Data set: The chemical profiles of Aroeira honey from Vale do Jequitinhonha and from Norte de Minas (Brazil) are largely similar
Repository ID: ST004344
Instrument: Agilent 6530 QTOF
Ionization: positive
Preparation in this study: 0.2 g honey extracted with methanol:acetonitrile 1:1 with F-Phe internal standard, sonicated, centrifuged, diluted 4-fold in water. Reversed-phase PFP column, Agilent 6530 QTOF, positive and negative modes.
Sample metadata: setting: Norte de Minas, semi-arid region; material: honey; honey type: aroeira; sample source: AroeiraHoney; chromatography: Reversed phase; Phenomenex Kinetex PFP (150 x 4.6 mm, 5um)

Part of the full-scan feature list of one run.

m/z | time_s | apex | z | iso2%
174.991 | 213 | 1.1e3 | - | -
127.072 | 213 | 1.0e3 | - | -
265.024 | 213 | 2.5e3 | - | -
371.315 | 213 | 1.0e3 | - | -
123.044 | 214 | 1.1e3 | - | -
157.007 | 214 | 1.7e3 | - | -
219.047 | 214 | 1.4e3 | - | -
234.147 | 215 | 1.1e3 | - | -
129.055 | 215 | 1.0e3 | - | -
104.010 | 215 | 1.4e3 | - | -
175.921 | 216 | 1.2e3 | - | -
353.306 | 216 | 9.8e2 | - | -
441.801 | 217 | 1.0e3 | - | -
366.109 | 217 | 1.0e3 | - | -
126.950 | 218 | 1.2e3 | - | -
218.186 | 218 | 2.3e3 | - | -
316.991 | 218 | 1.4e3 | - | -
441.808 | 218 | 1.2e3 | - | -
144.066 | 219 | 9.9e2 | - | -
125.023 | 219 | 1.0e3 | - | -
180.975 | 219 | 1.0e3 | - | -
924.016 | 219 | 9.8e2 | - | -
238.072 | 220 | 1.5e3 | - | -
157.010 | 220 | 1.5e3 | - | -
204.057 | 220 | 1.3e3 | - | -
141.003 | 220 | 1.1e3 | - | -
156.959 | 220 | 9.5e2 | - | -
314.086 | 221 | 2.3e3 | - | -
244.942 | 221 | 1.6e3 | - | -
134.060 | 222 | 1.2e3 | - | -
250.089 | 222 | 1.1e3 | - | -
137.046 | 222 | 2.6e3 | - | -
141.958 | 222 | 1.3e3 | - | -
353.305 | 222 | 1.0e3 | - | -
157.008 | 223 | 1.3e3 | - | -
393.298 | 223 | 2.5e3 | - | -
238.069 | 223 | 9.7e2 | - | -
180.974 | 224 | 1.4e3 | - | -
137.964 | 224 | 1.3e3 | - | -
122.951 | 224 | 9.9e2 | - | -
441.298 | 224 | 1.1e3 | - | -
382.147 | 225 | 9.7e2 | - | -
170.995 | 225 | 1.9e3 | - | -
152.981 | 226 | 1.6e3 | - | -
122.097 | 226 | 3.3e3 | - | -
122.965 | 226 | 2.1e3 | - | -
315.158 | 226 | 1.9e3 | - | -
124.039 | 226 | 1.3e3 | - | -
161.061 | 227 | 2.3e3 | - | -
109.943 | 227 | 2.1e3 | - | -
297.241 | 227 | 2.0e3 | - | -
125.927 | 227 | 1.2e3 | - | -
127.073 | 227 | 1.1e3 | - | -
111.044 | 227 | 1.8e3 | - | -
198.930 | 227 | 1.0e3 | - | -
146.079 | 227 | 9.9e2 | - | -
414.270 | 228 | 2.5e3 | - | -
167.034 | 229 | 1.6e3 | - | -
115.039 | 229 | 1.4e3 | - | -
141.005 | 229 | 1.0e3 | - | -
254.997 | 229 | 9.9e2 | - | -
174.993 | 229 | 1.2e3 | - | -
200.128 | 229 | 1.2e3 | - | -
220.147 | 229 | 1.1e3 | - | -
116.070 | 230 | 2.2e3 | - | -
110.071 | 230 | 1.9e3 | - | -
338.177 | 230 | 1.1e3 | - | -
250.086 | 230 | 1.1e3 | - | -
338.183 | 230 | 1.0e3 | - | -
179.069 | 231 | 1.4e3 | - | -
161.059 | 231 | 2.2e3 | - | -
329.173 | 231 | 1.9e3 | - | -
353.304 | 231 | 1.4e3 | - | -
391.285 | 232 | 3.2e3 | - | -
140.958 | 232 | 1.7e3 | - | -
943.992 | 232 | 9.7e2 | - | -
273.185 | 232 | 1.4e3 | - | -
110.009 | 232 | 1.2e3 | - | -
100.933 | 233 | 2.3e3 | - | -
116.932 | 233 | 1.6e3 | - | -
924.017 | 233 | 9.5e2 | - | -
371.315 | 234 | 9.8e2 | - | -
113.035 | 234 | 1.7e3 | - | -
140.988 | 234 | 1.0e3 | - | -
170.997 | 235 | 1.9e3 | - | -
316.994 | 235 | 1.2e3 | - | -
275.111 | 236 | 3.5e3 | - | -
134.941 | 236 | 9.9e2 | - | -
130.993 | 236 | 9.7e2 | - | -
130.051 | 236 | 1.7e3 | - | -
126.949 | 236 | 1.2e3 | - | -
122.056 | 237 | 1.1e3 | - | -
106.973 | 237 | 1.4e3 | - | -
124.040 | 237 | 1.1e3 | - | -
109.944 | 238 | 2.0e3 | - | -
301.191 | 238 | 1.7e3 | - | -
329.172 | 238 | 1.5e3 | - | -
122.097 | 238 | 2.9e3 | - | -
245.076 | 238 | 1.1e3 | - | -
325.273 | 238 | 1.1e3 | - | -
113.034 | 238 | 1.1e3 | - | -
121.098 | 238 | 9.5e2 | - | -
137.046 | 239 | 2.3e3 | - | -
100.957 | 239 | 1.5e3 | - | -
161.059 | 239 | 2.4e3 | - | -
279.159 | 239 | 1.8e3 | - | -
252.956 | 239 | 1.1e3 | - | -
194.954 | 240 | 1.2e3 | - | -
109.102 | 240 | 1.4e3 | - | -
419.313 | 241 | 1.3e3 | - | -
127.074 | 242 | 1.3e3 | - | -
245.078 | 242 | 9.8e2 | - | -
158.997 | 243 | 1.2e3 | - | -
193.930 | 244 | 1.2e3 | - | -
179.072 | 244 | 1.2e3 | - | -
145.048 | 245 | 1.2e3 | - | -
112.051 | 245 | 1.1e3 | - | -
140.985 | 246 | 1.3e3 | - | -
102.944 | 247 | 1.1e3 | - | -
157.009 | 247 | 1.0e3 | - | -
441.799 | 247 | 1.1e3 | - | -
144.982 | 247 | 1.0e3 | - | -
325.270 | 247 | 9.6e2 | - | -
329.168 | 247 | 9.6e2 | - | -
158.995 | 248 | 1.1e3 | - | -
156.979 | 248 | 1.3e3 | - | -
237.153 | 248 | 1.1e3 | - | -
113.035 | 249 | 2.3e3 | - | -
126.968 | 249 | 1.2e3 | - | -
140.957 | 249 | 1.8e3 | - | -
113.000 | 250 | 9.8e2 | - | -
105.036 | 250 | 9.7e2 | - | -
167.034 | 251 | 1.7e3 | - | -
234.151 | 251 | 1.1e3 | - | -
156.981 | 252 | 2.1e3 | - | -
149.058 | 252 | 1.7e3 | - | -
316.997 | 252 | 1.1e3 | - | -
273.188 | 252 | 9.5e2 | - | -
275.111 | 252 | 2.5e3 | - | -
244.942 | 252 | 1.7e3 | - | -
219.048 | 252 | 1.3e3 | - | -
276.145 | 252 | 1.2e3 | - | -
113.964 | 253 | 2.4e3 | - | -
174.990 | 253 | 1.2e3 | - | -
250.086 | 253 | 1.1e3 | - | -
273.096 | 254 | 2.2e3 | - | -
116.931 | 254 | 1.7e3 | - | -
122.054 | 254 | 1.4e3 | - | -
157.009 | 254 | 1.2e3 | - | -
270.965 | 254 | 1.0e3 | - | -
316.992 | 255 | 1.3e3 | - | -
216.123 | 255 | 1.3e3 | - | -
441.298 | 255 | 1.0e3 | 1 | -
126.054 | 255 | 1.0e3 | - | -
392.287 | 256 | 1.1e3 | - | -
122.097 | 256 | 4.2e3 | - | -
122.966 | 256 | 2.3e3 | - | -
104.009 | 256 | 1.5e3 | - | -
255.270 | 256 | 1.2e3 | - | -
419.316 | 256 | 1.2e3 | - | -
109.944 | 257 | 1.4e3 | - | -
315.163 | 257 | 1.0e3 | - | -
141.958 | 258 | 1.4e3 | - | -
106.973 | 258 | 1.2e3 | - | -
132.100 | 258 | 9.9e2 | - | -
158.997 | 258 | 9.5e2 | - | -
167.034 | 259 | 1.3e3 | - | -
398.207 | 259 | 1.1e3 | - | -
382.147 | 259 | 1.1e3 | - | -
297.239 | 260 | 2.0e3 | - | -
137.064 | 260 | 1.9e3 | - | -
104.107 | 260 | 9.5e2 | - | -
102.945 | 260 | 1.0e3 | - | -
100.956 | 261 | 1.8e3 | - | -
204.057 | 262 | 1.1e3 | - | -
166.960 | 262 | 1.7e3 | - | -
112.956 | 262 | 1.6e3 | - | -
234.149 | 262 | 1.3e3 | - | -
441.297 | 262 | 1.1e3 | - | -
114.067 | 264 | 9.7e2 | - | -
179.071 | 265 | 1.3e3 | - | -
109.102 | 265 | 1.0e3 | - | -
122.097 | 265 | 2.7e3 | - | -
265.023 | 265 | 1.8e3 | - | -
138.056 | 265 | 1.2e3 | - | -
218.932 | 265 | 1.1e3 | - | -
297.241 | 266 | 1.2e3 | - | -
254.997 | 266 | 1.0e3 | - | -
329.173 | 266 | 1.6e3 | - | -
105.033 | 266 | 1.1e3 | - | -
175.920 | 266 | 1.0e3 | - | -
273.094 | 267 | 1.6e3 | - | -
316.997 | 267 | 1.3e3 | - | -
219.046 | 267 | 1.1e3 | - | -
279.159 | 268 | 2.2e3 | - | -
277.147 | 268 | 9.8e2 | - | -
141.002 | 268 | 1.1e3 | - | -
365.105 | 269 | 1.7e3 | - | -
138.964 | 270 | 2.6e3 | - | -
126.968 | 270 | 9.8e2 | - | -
120.954 | 270 | 2.2e3 | - | -
241.944 | 271 | 2.1e3 | - | -
109.943 | 271 | 1.8e3 | - | -
132.102 | 271 | 1.6e3 | - | -
167.034 | 271 | 1.5e3 | - | -
122.097 | 272 | 1.7e3 | - | -
166.959 | 273 | 1.3e3 | - | -
137.965 | 273 | 1.3e3 | - | -
414.273 | 274 | 1.7e3 | - | -
277.146 | 274 | 1.5e3 | - | -
353.306 | 275 | 1.0e3 | - | -
381.145 | 276 | 3.2e3 | - | -
145.050 | 276 | 1.1e3 | - | -
353.301 | 276 | 1.0e3 | - | -
134.893 | 277 | 1.8e3 | - | -
146.060 | 277 | 1.1e3 | - | -
151.028 | 277 | 9.7e2 | - | -
258.134 | 278 | 1.2e3 | - | -
137.064 | 279 | 2.3e3 | - | -
269.107 | 279 | 2.0e3 | - | -
119.035 | 279 | 1.6e3 | - | -
160.133 | 279 | 1.4e3 | - | -
125.927 | 279 | 1.0e3 | - | -
123.046 | 280 | 1.0e3 | - | -
201.005 | 280 | 9.5e2 | - | -
166.959 | 281 | 1.5e3 | - | -
255.267 | 281 | 9.7e2 | - | -
167.034 | 282 | 1.5e3 | - | -
219.049 | 282 | 1.3e3 | - | -
133.928 | 283 | 2.1e3 | - | -
295.163 | 283 | 1.0e3 | - | -
105.034 | 284 | 1.0e3 | - | -
174.991 | 285 | 1.3e3 | - | -
277.148 | 286 | 4.2e3 | - | -
112.956 | 286 | 1.6e3 | - | -
141.002 | 286 | 1.1e3 | - | -
157.008 | 287 | 1.0e3 | - | -
280.118 | 287 | 2.2e3 | 1 | -
248.149 | 287 | 1.4e3 | - | -
167.035 | 287 | 1.2e3 | - | -
295.158 | 288 | 1.3e3 | - | -
120.906 | 288 | 1.2e3 | - | -
300.146 | 288 | 1.2e3 | - | -
315.155 | 288 | 9.8e2 | - | -
140.957 | 289 | 1.8e3 | - | -
144.102 | 289 | 1.3e3 | - | -
329.175 | 289 | 1.0e3 | - | -
121.065 | 289 | 4.4e3 | - | -
308.114 | 289 | 2.7e3 | - | -
170.997 | 289 | 1.2e3 | - | -
161.063 | 290 | 1.6e3 | - | -
149.061 | 290 | 1.5e3 | - | -
271.262 | 290 | 1.2e3 | - | -
134.942 | 291 | 1.1e3 | - | -
216.941 | 291 | 1.0e3 | - | -
366.116 | 291 | 1.9e3 | 1 | -
148.041 | 291 | 1.3e3 | - | -
194.082 | 291 | 1.2e3 | - | -
237.087 | 292 | 3.8e3 | - | -
100.933 | 292 | 2.1e3 | - | -
219.077 | 292 | 1.3e3 | - | -
128.050 | 292 | 1.3e3 | - | -
142.122 | 292 | 9.7e2 | - | -
180.975 | 292 | 1.0e3 | - | -
298.128 | 293 | 1.3e3 | - | -
240.943 | 293 | 2.9e3 | - | -
128.071 | 293 | 1.3e3 | - | -
236.150 | 293 | 1.1e3 | - | -
152.903 | 294 | 2.0e3 | - | -
106.973 | 294 | 1.0e3 | - | -
114.951 | 294 | 9.6e2 | - | -
125.928 | 294 | 1.3e3 | - | -
121.029 | 295 | 3.3e3 | - | -
122.096 | 295 | 3.0e3 | - | -
297.240 | 295 | 2.3e3 | - | -
109.944 | 295 | 1.9e3 | - | -
105.069 | 295 | 1.1e3 | - | -
329.170 | 295 | 1.9e3 | - | -
137.965 | 295 | 1.1e3 | - | -
255.270 | 295 | 1.0e3 | - | -
133.065 | 295 | 9.7e2 | - | -
132.102 | 296 | 2.2e3 | - | -
315.157 | 296 | 1.9e3 | - | -
161.060 | 296 | 1.7e3 | - | -
128.070 | 296 | 1.4e3 | - | -
273.186 | 296 | 1.2e3 | - | -
943.993 | 296 | 1.1e3 | - | -
232.135 | 296 | 2.8e3 | - | -
123.077 | 296 | 1.5e3 | - | -
248.146 | 296 | 1.1e3 | - | -
109.102 | 296 | 1.1e3 | - | -
105.041 | 296 | 9.5e2 | - | -
273.182 | 297 | 1.4e3 | - | -
279.160 | 297 | 2.0e3 | - | -
311.113 | 297 | 1.1e3 | - | -
234.148 | 297 | 1.0e3 | - | -
243.939 | 297 | 9.5e2 | - | -
300.144 | 298 | 1.5e3 | - | -
148.047 | 298 | 1.9e3 | - | -
220.028 | 298 | 1.7e3 | - | -
103.054 | 298 | 1.6e3 | - | -
353.303 | 298 | 1.4e3 | - | -
143.032 | 298 | 1.1e3 | - | -
107.049 | 299 | 2.9e3 | - | -
329.082 | 299 | 2.9e3 | - | -
109.064 | 299 | 1.8e3 | - | -
236.147 | 299 | 1.3e3 | - | -
204.063 | 299 | 1.1e3 | - | -
282.134 | 299 | 1.9e3 | 1 | -
109.066 | 299 | 1.9e3 | - | -
226.045 | 299 | 1.5e3 | - | -
105.045 | 299 | 1.0e3 | - | -
329.085 | 300 | 2.9e3 | - | -
118.065 | 300 | 2.4e3 | - | -
365.103 | 300 | 2.2e3 | - | -
273.096 | 300 | 3.1e3 | - | -
183.084 | 301 | 1.1e3 | - | -
122.024 | 302 | 1.9e3 | - | -
126.949 | 302 | 1.2e3 | - | -
154.976 | 302 | 1.1e3 | - | -
382.146 | 302 | 9.6e2 | - | -
109.945 | 303 | 1.9e3 | - | -
316.138 | 303 | 1.1e3 | - | -
109.943 | 303 | 1.5e3 | - | -
143.034 | 303 | 1.2e3 | - | -
125.927 | 303 | 1.0e3 | - | -
193.932 | 304 | 1.0e3 | - | -
255.270 | 304 | 9.5e2 | - | -
419.315 | 304 | 1.2e3 | - | -
174.121 | 304 | 1.1e3 | - | -
216.122 | 304 | 1.1e3 | - | -
104.008 | 304 | 1.1e3 | - | -
250.165 | 305 | 2.7e3 | - | -
230.139 | 305 | 2.6e3 | - | -
152.057 | 306 | 9.5e2 | - | -
326.174 | 307 | 1.2e3 | - | -
219.045 | 307 | 1.1e3 | - | -
258.134 | 307 | 2.3e3 | - | -
134.942 | 307 | 9.9e2 | - | -
111.045 | 308 | 1.4e3 | - | -
174.991 | 308 | 1.1e3 | - | -
122.097 | 308 | 2.0e3 | - | -
140.958 | 308 | 1.3e3 | - | -
353.304 | 308 | 1.1e3 | - | -
120.906 | 308 | 1.0e3 | - | -
392.288 | 308 | 9.6e2 | - | -
339.129 | 309 | 1.8e3 | - | -
152.979 | 309 | 1.3e3 | - | -
316.993 | 309 | 1.1e3 | - | -
149.060 | 309 | 1.7e3 | - | -
167.032 | 309 | 1.4e3 | - | -
157.009 | 309 | 1.0e3 | - | -
271.264 | 309 | 9.7e2 | - | -
275.111 | 310 | 2.1e3 | - | -
309.120 | 310 | 1.1e3 | - | -
216.125 | 310 | 1.1e3 | - | -
243.940 | 311 | 1.1e3 | - | -
126.967 | 311 | 1.1e3 | - | -
170.996 | 311 | 1.5e3 | - | -
141.002 | 311 | 1.2e3 | - | -
234.148 | 312 | 1.2e3 | - | -
145.049 | 312 | 9.6e2 | - | -
161.061 | 312 | 2.0e3 | - | -
129.054 | 312 | 1.1e3 | - | -
179.069 | 312 | 1.1e3 | - | -
180.974 | 312 | 1.0e3 | - | -
371.315 | 312 | 9.7e2 | - | -
189.063 | 313 | 1.1e3 | - | -
232.152 | 313 | 2.3e3 | - | -
308.114 | 313 | 1.1e3 | - | -
175.919 | 314 | 1.2e3 | - | -
506.186 | 314 | 2.5e3 | - | -
230.141 | 314 | 1.7e3 | - | -
300.141 | 314 | 1.3e3 | - | -
353.302 | 314 | 1.2e3 | - | -
134.942 | 315 | 1.5e3 | - | -
296.111 | 315 | 1.2e3 | - | -
115.039 | 315 | 1.1e3 | - | -
170.998 | 315 | 1.0e3 | - | -
365.109 | 316 | 1.3e3 | - | -
300.145 | 316 | 1.1e3 | - | -
296.115 | 317 | 1.7e3 | - | -
203.081 | 317 | 1.5e3 | - | -
219.049 | 317 | 1.0e3 | - | -
116.931 | 317 | 1.6e3 | - | -
110.071 | 318 | 1.7e3 | - | -
441.802 | 318 | 1.4e3 | - | -
130.029 | 318 | 1.0e3 | - | -
150.091 | 318 | 1.6e3 | - | -
194.117 | 318 | 1.4e3 | - | -
166.959 | 318 | 1.4e3 | - | -
270.967 | 318 | 1.1e3 | - | -
241.155 | 319 | 3.7e3 | - | -
315.156 | 319 | 1.6e3 | - | -
100.959 | 319 | 1.3e3 | - | -
130.065 | 319 | 1.3e3 | - | -
121.029 | 319 | 2.9e3 | - | -
122.096 | 319 | 2.3e3 | - | -
109.944 | 319 | 1.4e3 | - | -
175.085 | 319 | 1.3e3 | - | -
